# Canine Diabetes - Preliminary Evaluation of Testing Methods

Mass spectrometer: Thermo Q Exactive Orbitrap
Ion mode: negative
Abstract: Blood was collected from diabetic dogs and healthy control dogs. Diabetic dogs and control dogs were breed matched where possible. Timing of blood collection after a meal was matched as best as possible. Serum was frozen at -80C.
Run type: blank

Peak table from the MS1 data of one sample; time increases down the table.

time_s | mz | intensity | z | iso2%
45 | 137.0062 | 2.4e4 | - | -
45 | 129.0203 | 2.3e4 | - | -
45 | 220.0122 | 2.3e4 | - | -
45 | 307.0413 | 2.2e4 | - | -
45 | 222.9846 | 2.1e4 | - | -
45 | 214.0141 | 1.3e5 | - | -
45 | 151.0227 | 1.1e5 | - | -
45 | 234.0086 | 1.1e5 | - | -
45 | 125.8732 | 1.1e5 | - | -
45 | 235.0050 | 1.0e5 | - | -
45 | 289.0192 | 9.5e4 | - | -
45 | 179.0144 | 8.8e4 | - | -
45 | 223.8486 | 8.3e4 | - | -
45 | 139.9975 | 8.0e4 | - | -
45 | 127.8702 | 7.8e4 | - | -
45 | 262.0377 | 6.9e4 | - | -
45 | 150.0265 | 5.9e4 | - | -
45 | 121.0122 | 5.0e4 | - | -
45 | 263.0342 | 4.9e4 | - | -
45 | 189.0054 | 4.0e4 | - | -
45 | 200.0092 | 4.0e4 | - | -
45 | 179.8413 | 4.0e4 | - | -
45 | 220.0285 | 3.8e4 | - | -
45 | 257.0247 | 3.6e4 | - | -
45 | 178.9971 | 3.6e4 | - | -
45 | 205.8395 | 3.5e4 | - | -
45 | 207.8365 | 3.4e4 | - | -
45 | 173.9899 | 3.3e4 | - | -
45 | 217.9967 | 3.2e4 | - | -
45 | 258.0213 | 3.2e4 | - | -
45 | 225.8457 | 3.0e4 | - | -
45 | 216.0122 | 2.9e4 | - | -
45 | 174.0240 | 2.8e4 | - | -
45 | 223.0213 | 2.8e4 | - | -
45 | 217.0343 | 2.6e4 | - | -
45 | 230.8986 | 2.5e4 | - | -
45 | 146.0457 | 2.5e4 | - | -
45 | 177.8448 | 2.4e4 | - | -
45 | 153.0153 | 2.4e4 | - | -
45 | 222.0251 | 2.4e4 | - | -
45 | 242.0090 | 2.4e4 | - | -
45 | 126.0003 | 2.3e4 | - | -
45 | 171.0092 | 2.3e4 | - | -
45 | 279.0121 | 2.2e4 | - | -
45 | 188.0176 | 2.1e4 | - | -
45 | 174.9859 | 5.9e4 | - | -
45 | 196.9853 | 5.7e4 | - | -
45 | 233.0121 | 4.3e4 | - | -
45 | 148.9897 | 3.5e4 | - | -
45 | 120.0157 | 2.4e4 | - | -
45 | 231.8790 | 2.4e4 | - | -
45 | 152.0190 | 2.2e4 | - | -
45 | 168.9900 | 2.1e4 | - | -
45 | 213.0178 | 1.0e5 | - | -
45 | 103.0242 | 2.8e4 | - | -
46 | 89.0754 | 2.9e4 | - | -
46 | 320.8861 | 2.7e4 | - | -
46 | 215.9953 | 6.6e4 | - | -
46 | 136.8627 | 2.7e4 | - | -
46 | 133.9941 | 2.5e4 | - | -
46 | 308.9150 | 2.3e4 | - | -
46 | 89.0110 | 1.2e5 | - | -
47 | 160.9178 | 5.8e4 | - | -
47 | 231.9314 | 3.3e4 | - | -
47 | 277.9834 | 2.6e4 | - | -
47 | 310.9316 | 2.2e4 | - | -
47 | 278.9797 | 9.2e4 | - | -
47 | 231.9781 | 8.6e4 | - | -
47 | 134.9903 | 8.6e4 | - | -
47 | 141.0305 | 2.1e4 | - | -
47 | 227.9003 | 2.1e4 | - | -
47 | 233.9780 | 2.4e4 | - | -
48 | 138.9648 | 2.6e4 | - | -
48 | 129.9757 | 3.3e4 | - | -
48 | 173.9654 | 2.8e4 | - | -
48 | 191.9461 | 2.5e4 | - | -
49 | 146.9660 | 4.6e4 | - | -
49 | 187.8608 | 2.7e4 | - | -
49 | 119.9468 | 2.5e4 | - | -
49 | 89.0752 | 3.3e4 | - | -
50 | 260.8973 | 2.1e4 | - | -
51 | 302.8982 | 2.5e4 | - | -
51 | 100.9879 | 8.6e4 | - | -
51 | 144.9442 | 2.5e4 | - | -
52 | 219.9492 | 2.1e4 | - | -
52 | 75.0081 | 1.2e5 | - | -
53 | 178.9775 | 6.1e4 | - | -
53 | 82.9538 | 3.3e4 | - | -
53 | 89.0749 | 6.3e4 | - | -
53 | 231.8945 | 3.2e4 | - | -
54 | 100.9879 | 8.5e4 | - | -
54 | 207.8367 | 2.2e4 | - | -
55 | 100.9879 | 8.8e4 | - | -
55 | 149.0454 | 4.2e4 | - | -
55 | 328.9075 | 2.7e4 | - | -
56 | 343.9946 | 2.4e4 | - | -
56 | 102.9486 | 3.6e4 | - | -
56 | 89.0745 | 6.6e4 | - | -
56 | 88.8994 | 6.5e4 | - | -
57 | 89.0765 | 5.8e4 | - | -
58 | 138.0308 | 2.0e4 | - | -
58 | 206.9724 | 3.5e4 | - | -
58 | 255.8220 | 3.2e4 | - | -
58 | 127.9988 | 2.2e4 | - | -
59 | 186.9172 | 2.2e4 | - | -
59 | 530.8805 | 3.1e4 | - | -
59 | 196.9409 | 2.4e4 | - | -
60 | 89.0765 | 3.3e4 | - | -
60 | 246.9445 | 2.5e4 | - | -
60 | 171.9103 | 2.2e4 | - | -
61 | 91.0260 | 3.0e4 | - | -
61 | 144.9228 | 7.6e4 | - | -
61 | 263.9390 | 2.4e4 | - | -
61 | 141.0305 | 2.3e4 | - | -
61 | 257.8191 | 3.0e4 | - | -
62 | 144.9916 | 2.6e4 | - | -
64 | 184.9701 | 2.8e4 | - | -
64 | 144.9442 | 2.6e4 | - | -
64 | 144.9773 | 3.1e4 | - | -
65 | 88.9009 | 2.7e4 | - | -
65 | 100.9879 | 9.8e4 | - | -
65 | 207.9309 | 2.0e4 | - | -
66 | 93.0075 | 9.2e4 | - | -
67 | 88.8992 | 3.9e4 | - | -
68 | 100.9878 | 9.8e4 | - | -
68 | 252.9066 | 2.1e4 | - | -
68 | 89.0765 | 3.4e4 | - | -
69 | 89.0752 | 4.6e4 | - | -
69 | 115.0400 | 2.6e4 | - | -
70 | 93.0075 | 8.9e4 | - | -
71 | 90.9809 | 3.1e4 | - | -
71 | 352.9309 | 2.5e4 | - | -
72 | 199.9811 | 2.4e4 | - | -
72 | 123.9019 | 2.2e4 | - | -
72 | 100.9879 | 9.6e4 | - | -
73 | 157.0115 | 5.8e4 | - | -
73 | 218.9822 | 3.0e4 | - | -
73 | 94.9945 | 2.8e4 | - | -
74 | 102.0195 | 3.9e4 | - | -
74 | 180.9989 | 2.8e4 | - | -
74 | 174.0041 | 2.5e4 | - | -
74 | 146.0096 | 3.8e4 | - | -
74 | 219.9492 | 2.4e4 | - | -
74 | 310.9314 | 2.2e4 | - | -
74 | 248.9601 | 5.4e4 | - | -
74 | 120.0018 | 2.3e4 | - | -
75 | 149.0089 | 3.4e4 | - | -
75 | 226.9781 | 3.4e4 | - | -
75 | 103.0033 | 9.9e4 | - | -
75 | 148.0251 | 5.2e4 | - | -
75 | 115.9989 | 3.8e4 | - | -
76 | 130.0145 | 1.1e5 | - | -
76 | 144.9774 | 2.4e4 | - | -
76 | 244.9288 | 2.2e4 | - | -
76 | 127.9988 | 3.2e4 | - | -
76 | 308.9302 | 2.4e4 | - | -
77 | 141.0305 | 2.1e4 | - | -
78 | 101.0071 | 3.8e4 | - | -
78 | 99.0196 | 3.6e4 | - | -
78 | 226.9276 | 2.2e4 | - | -
78 | 88.8993 | 3.6e4 | - | -
78 | 231.9552 | 2.7e4 | - | -
78 | 196.9408 | 2.3e4 | - | -
78 | 111.0198 | 2.2e4 | - | -
79 | 211.9810 | 2.6e4 | - | -
79 | 94.9715 | 2.8e4 | - | -
80 | 155.9916 | 2.0e4 | - | -
81 | 92.0251 | 6.5e4 | - | -
81 | 86.0072 | 2.9e4 | - | -
82 | 199.8051 | 2.8e4 | - | -
83 | 92.9276 | 2.2e4 | - | -
83 | 255.8219 | 2.7e4 | - | -
84 | 312.8952 | 2.7e4 | - | -
84 | 117.0192 | 3.0e4 | - | -
84 | 90.9801 | 3.2e4 | - | -
84 | 97.0038 | 3.1e4 | - | -
85 | 146.0094 | 3.3e4 | - | -
85 | 308.9304 | 2.4e4 | - | -
85 | 252.9068 | 2.2e4 | - | -
85 | 150.9827 | 2.4e4 | - | -
86 | 88.8989 | 4.8e4 | - | -
87 | 89.0752 | 6.3e4 | - | -
87 | 91.0260 | 3.0e4 | - | -
87 | 258.9154 | 3.0e4 | - | -
88 | 146.9233 | 2.1e4 | - | -
89 | 100.9879 | 1.0e5 | - | -
89 | 231.9781 | 2.9e4 | - | -
89 | 171.9102 | 2.0e4 | - | -
90 | 89.0767 | 2.0e4 | - | -
93 | 88.8992 | 7.9e4 | - | -
93 | 89.0748 | 7.6e4 | - | -
94 | 89.0770 | 4.8e4 | - | -
94 | 88.9003 | 6.4e4 | - | -
95 | 100.9879 | 1.0e5 | - | -
95 | 215.0048 | 2.6e4 | - | -
96 | 222.9358 | 7.2e4 | - | -
96 | 252.9067 | 2.3e4 | - | -
96 | 186.9171 | 2.1e4 | - | -
96 | 229.9632 | 2.0e4 | - | -
96 | 144.9916 | 2.5e4 | - | -
97 | 230.9756 | 2.4e4 | - | -
98 | 263.9392 | 2.5e4 | - | -
99 | 170.9416 | 3.0e4 | - | -
99 | 88.8990 | 6.4e4 | - | -
99 | 149.0090 | 2.3e4 | - | -
99 | 88.9013 | 3.5e4 | - | -
101 | 258.9152 | 2.9e4 | - | -
101 | 328.9074 | 2.8e4 | - | -
101 | 219.9493 | 2.4e4 | - | -
101 | 320.8863 | 2.2e4 | - | -
102 | 530.8803 | 2.8e4 | - | -
102 | 216.9298 | 1.0e5 | - | -
102 | 203.9830 | 3.1e4 | - | -
103 | 138.9648 | 2.6e4 | - | -
103 | 87.0195 | 2.2e4 | - | -
103 | 144.9777 | 3.1e4 | - | -
104 | 100.9879 | 1.2e5 | - | -
104 | 96.9598 | 1.2e5 | - | -
104 | 146.0094 | 2.6e4 | - | -
105 | 312.8950 | 2.7e4 | - | -
105 | 302.8983 | 2.3e4 | - | -
107 | 89.0746 | 6.5e4 | - | -
107 | 231.9316 | 2.6e4 | - | -
107 | 92.9277 | 2.0e4 | - | -
107 | 88.8994 | 6.1e4 | - | -
108 | 128.0353 | 8.4e4 | - | -
108 | 89.0767 | 3.8e4 | - | -
109 | 263.9391 | 2.3e4 | - | -
109 | 115.0035 | 2.1e4 | - | -
110 | 256.9006 | 3.2e4 | - | -
110 | 226.9276 | 2.1e4 | - | -
111 | 257.8193 | 3.0e4 | - | -
111 | 78.9586 | 3.4e4 | - | -
111 | 115.0401 | 2.7e4 | - | -
111 | 302.8982 | 2.1e4 | - | -
112 | 88.8996 | 3.3e4 | - | -
112 | 312.8952 | 2.7e4 | - | -
112 | 323.9008 | 2.1e4 | - | -
112 | 114.9843 | 2.1e4 | - | -
113 | 99.0196 | 2.3e4 | - | -
113 | 162.9884 | 2.3e4 | - | -
114 | 191.0197 | 4.2e4 | - | -
114 | 90.9802 | 3.4e4 | - | -
115 | 340.9373 | 2.4e4 | - | -
116 | 152.9585 | 3.7e4 | - | -
116 | 111.9733 | 3.1e4 | - | -
116 | 146.0095 | 2.6e4 | - | -
116 | 144.9773 | 2.9e4 | - | -
117 | 255.8220 | 3.9e4 | - | -
117 | 136.9097 | 3.2e4 | - | -
117 | 146.9234 | 2.4e4 | - | -
118 | 260.8975 | 2.1e4 | - | -
119 | 231.9553 | 2.4e4 | - | -
120 | 118.9922 | 2.5e4 | - | -
121 | 199.8050 | 2.1e4 | - | -
121 | 89.0750 | 5.0e4 | - | -
123 | 120.0019 | 2.1e4 | - | -
123 | 260.8972 | 2.1e4 | - | -
123 | 100.9879 | 1.2e5 | - | -
123 | 91.0273 | 2.1e4 | - | -
124 | 88.8995 | 6.1e4 | - | -
124 | 89.0769 | 3.2e4 | - | -
124 | 238.8916 | 2.4e4 | - | -
124 | 144.9916 | 2.3e4 | - | -
126 | 310.9318 | 2.2e4 | - | -
126 | 248.9599 | 2.8e4 | - | -
127 | 208.9374 | 3.2e4 | - | -
127 | 144.9446 | 2.2e4 | - | -
127 | 78.9585 | 2.8e4 | - | -
129 | 88.8990 | 3.6e4 | - | -
129 | 89.0748 | 3.5e4 | - | -
129 | 530.8801 | 2.1e4 | - | -
129 | 92.9277 | 2.1e4 | - | -
130 | 89.0767 | 2.9e4 | - | -
130 | 91.0261 | 3.0e4 | - | -
132 | 128.0353 | 2.8e4 | - | -
132 | 88.9005 | 2.0e4 | - | -
132 | 195.8110 | 3.0e4 | - | -
132 | 138.9648 | 2.9e4 | - | -
132 | 530.8798 | 2.8e4 | - | -
132 | 328.9073 | 2.7e4 | - | -
132 | 78.9584 | 2.6e4 | - | -
133 | 150.9827 | 2.4e4 | - | -
134 | 180.8810 | 2.6e4 | - | -
134 | 252.9068 | 2.3e4 | - | -
134 | 186.9173 | 2.3e4 | - | -
136 | 88.9011 | 4.9e4 | - | -
136 | 302.8981 | 2.4e4 | - | -
137 | 117.0193 | 5.9e4 | - | -
137 | 103.0399 | 2.6e4 | - | -
137 | 312.8950 | 2.7e4 | - | -
138 | 255.8221 | 2.8e4 | - | -
138 | 99.0195 | 2.3e4 | - | -
138 | 89.0752 | 6.4e4 | - | -
138 | 150.9827 | 2.8e4 | - | -
139 | 524.8631 | 2.2e4 | - | -
139 | 88.8989 | 6.1e4 | - | -
140 | 88.9013 | 3.0e4 | - | -
140 | 229.9158 | 2.3e4 | - | -
141 | 93.0075 | 9.7e4 | - | -
141 | 308.9302 | 2.1e4 | - | -
141 | 90.9801 | 3.2e4 | - | -
141 | 99.0195 | 2.1e4 | - | -
142 | 226.9273 | 2.4e4 | - | -
143 | 96.0087 | 2.9e4 | - | -
144 | 352.9309 | 2.6e4 | - | -
144 | 94.9803 | 2.8e4 | - | -
144 | 246.9445 | 2.6e4 | - | -
148 | 90.9804 | 3.1e4 | - | -
148 | 231.9552 | 2.0e4 | - | -
149 | 340.9371 | 2.1e4 | - | -
149 | 89.0748 | 8.0e4 | - | -
149 | 88.8991 | 5.6e4 | - | -
149 | 89.0768 | 4.5e4 | - | -
151 | 88.9008 | 5.0e4 | - | -
153 | 128.0353 | 2.7e4 | - | -
153 | 302.8982 | 2.2e4 | - | -
153 | 120.0018 | 2.2e4 | - | -
153 | 286.9332 | 3.0e4 | - | -
154 | 89.0751 | 6.2e4 | - | -
154 | 252.9067 | 2.2e4 | - | -
157 | 203.9831 | 2.6e4 | - | -
157 | 103.9989 | 2.2e4 | - | -
158 | 102.0195 | 2.5e4 | - | -
158 | 112.0039 | 2.2e4 | - | -
160 | 231.8945 | 3.0e4 | - | -
160 | 89.0748 | 6.7e4 | - | -
161 | 88.8993 | 6.4e4 | - | -
161 | 144.9774 | 2.8e4 | - | -
161 | 178.9778 | 3.7e4 | - | -
161 | 89.0770 | 3.6e4 | - | -
161 | 142.9750 | 2.4e4 | - | -
161 | 229.9631 | 2.1e4 | - | -
163 | 178.9778 | 3.4e4 | - | -
163 | 255.8220 | 3.0e4 | - | -
163 | 117.0192 | 2.8e4 | - | -
163 | 195.8109 | 2.6e4 | - | -
163 | 252.9065 | 2.1e4 | - | -
163 | 91.0260 | 3.3e4 | - | -
163 | 180.9989 | 3.0e4 | - | -
164 | 230.9757 | 2.6e4 | - | -
164 | 320.8862 | 2.5e4 | - | -
164 | 308.9152 | 2.1e4 | - | -
165 | 90.9800 | 3.4e4 | - | -
165 | 328.9076 | 2.8e4 | - | -
166 | 144.9774 | 2.9e4 | - | -
166 | 88.8995 | 4.2e4 | - | -
166 | 89.0750 | 4.0e4 | - | -
167 | 78.9585 | 2.7e4 | - | -
167 | 308.9301 | 2.4e4 | - | -
168 | 111.0199 | 2.1e4 | - | -
169 | 238.8915 | 3.1e4 | - | -
170 | 328.9075 | 2.9e4 | - | -
170 | 263.9391 | 2.7e4 | 1 | -
171 | 330.9230 | 3.7e4 | - | -
172 | 278.9797 | 4.2e4 | - | -
173 | 89.0752 | 7.6e4 | - | -
173 | 240.9104 | 6.5e4 | - | -
173 | 88.8989 | 6.5e4 | - | -
173 | 260.8973 | 2.1e4 | - | -
174 | 89.0770 | 2.3e4 | - | -
174 | 90.9801 | 3.0e4 | - | -
175 | 258.9151 | 2.3e4 | - | -
176 | 91.0260 | 3.1e4 | - | -
176 | 229.9157 | 2.2e4 | - | -
177 | 246.9443 | 2.4e4 | - | -
177 | 88.9011 | 3.4e4 | - | -
177 | 144.9772 | 2.8e4 | - | -
178 | 89.0749 | 6.5e4 | - | -
178 | 88.8992 | 5.8e4 | - | -
178 | 302.8978 | 2.7e4 | - | -
179 | 100.9879 | 1.2e5 | - | -
179 | 89.0769 | 4.4e4 | - | -
179 | 118.9657 | 2.1e4 | - | -
179 | 219.9491 | 2.3e4 | - | -
181 | 146.0094 | 2.1e4 | - | -
181 | 78.9586 | 2.6e4 | - | -
182 | 97.0038 | 2.1e4 | - | -
182 | 94.9715 | 2.5e4 | - | -
182 | 184.9701 | 3.0e4 | - | -
182 | 180.8810 | 2.2e4 | - | -
182 | 115.9989 | 2.2e4 | - | -
183 | 244.9288 | 2.0e4 | - | -
183 | 144.9447 | 2.1e4 | - | -
184 | 96.0087 | 2.4e4 | - | -
184 | 131.9985 | 2.1e4 | - | -
184 | 310.9318 | 2.1e4 | - | -
184 | 226.9275 | 2.2e4 | - | -
185 | 178.9777 | 4.8e4 | - | -
187 | 254.8843 | 2.8e4 | - | -
187 | 90.9800 | 3.4e4 | - | -
187 | 92.9277 | 2.3e4 | - | -
188 | 340.9370 | 2.2e4 | - | -
188 | 102.9486 | 2.8e4 | - | -
188 | 308.9151 | 2.2e4 | - | -
190 | 88.8996 | 6.0e4 | - | -
190 | 89.0767 | 4.1e4 | - | -
192 | 255.8219 | 2.9e4 | - | -
192 | 310.9315 | 2.3e4 | - | -
193 | 178.9778 | 4.4e4 | - | -
